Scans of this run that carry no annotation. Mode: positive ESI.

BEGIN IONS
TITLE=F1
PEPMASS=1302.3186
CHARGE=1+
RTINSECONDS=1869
651.763 12
652.768 10
669.675 10
708.752 8
725.831 16
726.767 18
743.812 19
744.790 25
1211.335 12
1229.286 39
1267.327 10
1284.838 21
1285.448 100
1286.275 8
END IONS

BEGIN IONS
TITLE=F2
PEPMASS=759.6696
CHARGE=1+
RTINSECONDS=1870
102.127 5
184.072 6
384.325 100
401.352 73
665.595 26
END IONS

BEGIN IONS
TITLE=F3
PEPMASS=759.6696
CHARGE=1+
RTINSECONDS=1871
665.641 30
683.658 43
701.615 100
END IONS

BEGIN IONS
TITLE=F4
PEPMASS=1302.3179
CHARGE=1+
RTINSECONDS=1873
613.575 6
615.656 8
651.652 13
669.701 10
707.726 12
725.742 18
743.674 27
856.677 5
857.810 6
1227.340 5
1228.373 25
1266.253 13
1284.241 100
1285.099 8
END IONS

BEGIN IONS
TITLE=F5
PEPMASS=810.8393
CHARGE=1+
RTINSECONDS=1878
809.754 1
809.844 1
810.332 1
810.406 1
810.485 1
810.538 1
810.841 100
811.073 1
811.134 1
811.206 1
811.275 1
END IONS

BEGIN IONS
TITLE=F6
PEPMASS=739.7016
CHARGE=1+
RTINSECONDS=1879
663.775 4
681.742 100
END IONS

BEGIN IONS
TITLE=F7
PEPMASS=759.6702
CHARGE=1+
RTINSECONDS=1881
256.251 4
355.302 6
367.291 5
380.711 4
384.325 100
401.351 83
468.036 4
665.594 28
670.728 5
END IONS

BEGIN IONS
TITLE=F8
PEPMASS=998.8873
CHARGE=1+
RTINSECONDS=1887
470.479 4
510.519 4
512.500 4
528.524 8
546.552 5
944.950 7
962.961 27
980.942 100
981.854 8
END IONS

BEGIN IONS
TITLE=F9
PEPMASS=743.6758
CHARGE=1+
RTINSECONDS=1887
667.689 68
674.354 8
685.653 100
725.656 10
726.622 5
END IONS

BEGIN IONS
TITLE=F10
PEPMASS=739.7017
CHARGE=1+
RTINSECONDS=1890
663.751 4
681.732 100
END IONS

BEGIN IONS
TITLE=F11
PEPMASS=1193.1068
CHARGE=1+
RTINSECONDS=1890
936.964 10
1031.154 5
1124.867 6
1133.189 8
1135.087 8
1149.736 5
1151.176 6
1156.813 7
1157.673 6
1161.158 7
1163.169 5
1175.135 100
1176.001 34
1183.900 5
END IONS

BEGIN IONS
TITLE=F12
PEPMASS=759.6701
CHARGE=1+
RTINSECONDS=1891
102.127 4
349.279 4
384.325 100
401.351 77
665.594 26
759.678 50
END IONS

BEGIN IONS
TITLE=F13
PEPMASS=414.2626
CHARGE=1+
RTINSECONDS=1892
216.085 23
255.200 6
395.381 37
396.292 100
397.258 68
END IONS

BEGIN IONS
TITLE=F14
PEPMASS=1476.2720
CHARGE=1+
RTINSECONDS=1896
1475.306 1
1475.471 1
1475.614 1
1476.273 100
END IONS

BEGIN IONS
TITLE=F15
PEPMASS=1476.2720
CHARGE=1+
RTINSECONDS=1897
1476.597 100
END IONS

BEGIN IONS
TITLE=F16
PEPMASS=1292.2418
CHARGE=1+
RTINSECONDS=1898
551.670 11
553.570 18
609.648 18
627.710 17
629.656 12
645.637 24
683.729 13
701.649 27
719.693 29
737.684 46
1200.192 17
1218.198 36
1256.245 22
1274.288 100
END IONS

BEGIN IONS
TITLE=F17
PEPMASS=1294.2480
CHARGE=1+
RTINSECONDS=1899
554.643 12
611.620 10
646.656 10
702.655 15
720.753 15
737.723 11
738.685 22
739.703 18
1202.232 18
1220.343 28
1258.276 28
1275.776 10
1276.402 100
1294.245 26
END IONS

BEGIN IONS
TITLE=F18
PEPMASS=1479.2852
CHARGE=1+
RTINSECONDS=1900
1477.002 1
1477.176 1
1477.347 2
1477.519 2
1477.687 2
1479.284 100
END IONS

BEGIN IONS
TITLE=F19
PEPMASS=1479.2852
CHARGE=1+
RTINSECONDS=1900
1478.439 100
1479.201 38
END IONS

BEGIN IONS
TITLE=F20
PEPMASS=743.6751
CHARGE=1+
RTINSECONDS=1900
667.602 72
674.318 7
685.606 100
686.303 4
725.660 9
END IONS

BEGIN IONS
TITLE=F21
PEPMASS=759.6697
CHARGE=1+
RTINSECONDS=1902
665.667 29
683.654 42
701.622 100
END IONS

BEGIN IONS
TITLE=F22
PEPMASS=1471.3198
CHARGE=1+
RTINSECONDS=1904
768.729 49
897.838 41
1014.843 35
1035.661 43
1102.871 36
1206.133 38
1264.937 42
1273.481 46
1341.773 36
1415.347 30
1441.130 84
1441.892 42
1454.647 100
1458.028 31
END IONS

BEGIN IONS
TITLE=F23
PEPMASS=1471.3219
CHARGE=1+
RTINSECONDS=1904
529.342 64
563.508 57
663.548 87
920.741 58
933.008 48
1214.999 73
1325.117 46
1357.874 56
1387.780 61
1403.055 55
1403.851 57
1443.298 96
1453.039 91
1453.850 100
END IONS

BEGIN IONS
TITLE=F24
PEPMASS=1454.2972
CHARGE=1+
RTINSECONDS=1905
847.038 35
847.943 22
857.087 14
1059.939 25
1199.012 21
1249.868 14
1385.870 14
1386.655 16
1422.972 18
1424.398 18
1428.564 13
1437.177 100
1438.238 85
1439.136 16
END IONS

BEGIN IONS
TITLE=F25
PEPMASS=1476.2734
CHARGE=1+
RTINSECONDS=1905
1475.132 1
1475.302 1
1475.443 1
1475.632 1
1476.272 100
END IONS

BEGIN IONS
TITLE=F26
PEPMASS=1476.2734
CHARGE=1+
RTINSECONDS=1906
1476.415 100
END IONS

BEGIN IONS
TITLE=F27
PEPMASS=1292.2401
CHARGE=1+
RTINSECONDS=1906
553.583 21
609.602 22
611.645 13
627.707 18
629.661 14
645.697 22
683.692 18
701.745 26
719.693 32
737.697 57
1200.227 22
1218.325 30
1256.389 23
1274.389 100
END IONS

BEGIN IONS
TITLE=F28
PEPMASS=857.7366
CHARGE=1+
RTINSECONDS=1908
151.075 13
165.091 100
175.075 25
177.090 14
179.106 41
189.091 9
191.106 6
203.106 4
205.122 8
217.122 4
219.137 8
441.372 56
443.387 17
591.439 12
END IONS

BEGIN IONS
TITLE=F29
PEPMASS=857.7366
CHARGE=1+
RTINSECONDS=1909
441.393 100
443.425 21
591.470 81
593.500 11
840.085 10
END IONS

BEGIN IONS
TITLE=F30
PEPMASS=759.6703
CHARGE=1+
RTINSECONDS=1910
384.325 100
401.351 55
474.062 4
665.593 10
END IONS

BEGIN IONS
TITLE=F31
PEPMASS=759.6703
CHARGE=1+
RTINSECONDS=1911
665.619 31
683.640 43
701.658 100
END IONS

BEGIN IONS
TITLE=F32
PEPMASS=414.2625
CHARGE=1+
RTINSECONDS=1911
109.132 4
215.923 27
217.160 4
395.296 32
396.291 100
397.283 52
END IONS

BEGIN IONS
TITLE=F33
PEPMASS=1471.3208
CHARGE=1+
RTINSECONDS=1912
552.521 6
683.070 7
1154.541 8
1177.990 12
1195.813 8
1245.606 8
1412.571 7
1414.254 11
1450.124 7
1453.081 7
1454.287 32
1455.335 16
1463.172 13
1471.325 100
END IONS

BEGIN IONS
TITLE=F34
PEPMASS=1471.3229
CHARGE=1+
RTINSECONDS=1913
772.582 38
853.798 33
979.240 59
1016.549 34
1059.852 32
1142.675 33
1242.895 47
1275.135 36
1416.130 47
1420.859 43
1425.664 42
1453.267 92
1454.209 58
1461.701 100
END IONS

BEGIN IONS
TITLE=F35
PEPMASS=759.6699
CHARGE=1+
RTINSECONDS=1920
665.668 26
683.678 37
701.682 100
END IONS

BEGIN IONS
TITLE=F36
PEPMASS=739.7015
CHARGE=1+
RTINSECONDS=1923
681.707 100
739.701 11
END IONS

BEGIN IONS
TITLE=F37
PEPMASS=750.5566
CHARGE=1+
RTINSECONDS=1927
95.085 100
109.101 84
123.117 62
189.163 45
210.062 66
338.878 46
551.318 95
743.089 47
END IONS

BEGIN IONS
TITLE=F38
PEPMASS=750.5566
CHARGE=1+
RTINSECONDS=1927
483.425 13
662.904 11
663.589 39
681.446 13
682.483 11
705.594 11
706.482 12
714.550 13
720.286 12
722.314 16
731.880 45
732.639 100
733.638 41
741.488 20
END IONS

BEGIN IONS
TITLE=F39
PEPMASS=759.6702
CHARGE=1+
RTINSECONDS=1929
665.628 30
683.635 39
701.651 100
END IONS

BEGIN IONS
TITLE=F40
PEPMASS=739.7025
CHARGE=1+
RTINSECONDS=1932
663.727 4
681.659 100
END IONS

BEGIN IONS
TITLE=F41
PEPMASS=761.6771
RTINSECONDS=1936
666.788 7
667.687 28
684.867 10
685.710 38
702.670 22
703.684 100
743.602 9
END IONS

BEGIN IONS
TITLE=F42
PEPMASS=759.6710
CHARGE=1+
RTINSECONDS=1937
665.629 29
683.636 42
701.639 100
END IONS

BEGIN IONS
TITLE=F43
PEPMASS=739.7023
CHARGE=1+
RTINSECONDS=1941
663.732 4
681.712 100
END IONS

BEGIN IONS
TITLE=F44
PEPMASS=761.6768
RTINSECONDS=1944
666.760 8
667.711 30
684.667 12
685.713 42
702.824 27
703.720 100
743.479 11
END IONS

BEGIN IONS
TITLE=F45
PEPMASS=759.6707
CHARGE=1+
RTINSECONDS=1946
665.619 32
683.627 43
701.606 100
END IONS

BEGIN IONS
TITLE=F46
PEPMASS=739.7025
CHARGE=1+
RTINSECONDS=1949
663.760 4
681.725 100
END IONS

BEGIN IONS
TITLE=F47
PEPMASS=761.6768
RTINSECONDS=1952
184.073 10
206.068 1
231.065 1
245.234 1
384.325 4
385.327 7
386.332 4
401.353 6
402.355 10
403.357 7
495.343 4
667.603 13
692.311 2
761.682 100
END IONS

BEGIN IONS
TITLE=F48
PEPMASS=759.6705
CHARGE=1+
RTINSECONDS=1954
665.637 32
683.654 44
701.627 100
END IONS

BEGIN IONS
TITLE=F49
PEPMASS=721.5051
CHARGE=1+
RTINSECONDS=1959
427.436 5
654.393 6
663.752 5
704.858 20
705.586 100
END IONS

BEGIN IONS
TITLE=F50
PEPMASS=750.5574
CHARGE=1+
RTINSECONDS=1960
95.085 44
109.101 79
135.117 32
163.147 38
178.036 41
191.180 36
210.061 100
218.090 33
316.731 32
364.801 33
482.368 34
483.376 61
551.323 64
607.393 40
END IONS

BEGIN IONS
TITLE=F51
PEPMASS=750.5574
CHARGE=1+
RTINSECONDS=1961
483.429 13
649.816 11
663.495 52
681.513 11
682.480 16
690.562 10
692.542 13
705.530 10
721.095 10
722.381 15
731.801 48
732.700 100
733.637 34
741.420 13
END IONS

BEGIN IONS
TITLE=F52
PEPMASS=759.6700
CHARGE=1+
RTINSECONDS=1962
184.074 4
295.233 4
355.298 8
384.325 100
401.351 80
665.597 32
751.982 4
END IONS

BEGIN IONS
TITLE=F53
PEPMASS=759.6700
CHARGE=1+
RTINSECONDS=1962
665.677 29
683.679 41
701.661 100
END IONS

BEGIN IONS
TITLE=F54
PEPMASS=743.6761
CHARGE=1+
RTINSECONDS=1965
95.086 13
109.101 15
111.115 11
221.047 32
237.040 20
384.326 69
386.341 91
401.350 34
403.367 33
577.247 11
605.233 100
667.601 16
674.300 67
726.323 19
END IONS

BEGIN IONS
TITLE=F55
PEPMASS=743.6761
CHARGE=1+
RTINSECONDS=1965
667.588 69
674.338 9
685.602 100
725.593 11
743.672 32
END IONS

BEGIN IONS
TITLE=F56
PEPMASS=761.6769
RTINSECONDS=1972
666.801 8
667.712 28
684.691 9
685.674 40
702.844 27
703.695 100
743.572 9
END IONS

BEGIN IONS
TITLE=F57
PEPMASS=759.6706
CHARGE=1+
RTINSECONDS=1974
665.615 30
683.633 41
701.638 100
END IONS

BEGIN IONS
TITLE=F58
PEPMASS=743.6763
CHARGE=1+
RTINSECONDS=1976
123.116 9
221.048 26
237.043 19
335.795 7
382.173 8
383.183 13
384.324 57
386.340 90
401.352 31
403.367 27
605.236 100
674.304 63
720.992 8
725.355 9
END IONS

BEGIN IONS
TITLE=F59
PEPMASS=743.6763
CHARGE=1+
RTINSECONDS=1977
667.629 69
674.357 9
685.644 100
725.657 8
END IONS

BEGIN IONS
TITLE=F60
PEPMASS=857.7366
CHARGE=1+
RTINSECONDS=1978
151.075 17
165.091 100
175.075 26
177.091 17
179.106 42
189.091 10
191.106 7
205.122 8
219.137 7
245.154 5
325.143 6
441.372 55
443.387 16
591.439 14
END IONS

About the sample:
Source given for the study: soil microbial community
Acquired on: LTQ Orbitrap Velos Pro
Study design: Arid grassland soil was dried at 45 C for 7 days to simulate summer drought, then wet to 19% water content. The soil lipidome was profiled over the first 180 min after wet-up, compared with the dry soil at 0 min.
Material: arid grassland soil
Treatment: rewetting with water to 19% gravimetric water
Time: 20 min after wet-up
Method: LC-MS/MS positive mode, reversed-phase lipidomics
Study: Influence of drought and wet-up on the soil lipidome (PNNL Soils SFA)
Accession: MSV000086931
